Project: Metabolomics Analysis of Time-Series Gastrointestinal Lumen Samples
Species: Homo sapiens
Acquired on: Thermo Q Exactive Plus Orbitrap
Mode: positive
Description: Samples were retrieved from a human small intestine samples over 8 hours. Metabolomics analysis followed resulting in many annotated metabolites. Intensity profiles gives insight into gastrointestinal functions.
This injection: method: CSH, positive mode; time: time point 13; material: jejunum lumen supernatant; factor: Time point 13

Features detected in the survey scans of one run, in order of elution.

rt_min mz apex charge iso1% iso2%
4.36 815.5318 4.8e5 1 65 -
4.36 473.4775 1.3e5 - - -
4.36 214.0327 6.9e5 - - -
4.36 429.3741 3.2e5 1 32 -
4.36 350.2554 2.3e5 1 17 -
4.36 449.3984 1.2e5 - - -
4.37 138.1282 1.5e5 - - -
4.37 196.1192 1.2e5 - - -
4.39 472.4379 5.8e5 1 35 -
4.39 469.3668 3.2e5 1 39 -
4.39 1040.6776 2.5e5 1 76 19
4.39 705.5797 2.0e5 1 51 -
4.39 449.3614 3.9e5 - - -
4.39 427.3798 3.0e5 - - -
4.39 444.4065 2.8e5 1 33 -
4.39 514.4844 1.8e5 - - -
4.39 196.1804 1.7e5 - - -
4.39 477.4433 1.3e5 - - -
4.39 528.5007 1.2e5 - - -
4.40 390.3380 6.5e5 1 30 -
4.40 435.3960 3.7e5 1 39 -
4.40 442.3556 2.7e5 1 30 -
4.40 180.1602 1.5e5 - - -
4.41 431.3538 2.7e5 1 29 -
4.42 198.1966 1.3e5 - - -
4.42 139.1235 5.8e5 - - -
4.42 575.5061 1.7e5 1 20 -
4.42 852.5627 1.5e5 1 60 -
4.44 736.5505 2.4e5 1 69 -
4.44 214.0679 1.8e5 - - -
4.44 758.5335 1.7e5 - - -
4.44 759.6273 1.5e5 1 31 -
4.45 214.1496 5.6e5 - - -
4.45 692.5255 5.6e5 1 44 18
4.45 414.3019 1.4e5 - - -
4.45 772.5517 1.3e5 - - -
4.45 336.2521 1.2e5 - - -
4.46 469.3306 4.6e5 1 36 -
4.46 534.4539 3.5e5 1 34 -
4.46 548.4695 2.5e5 1 30 -
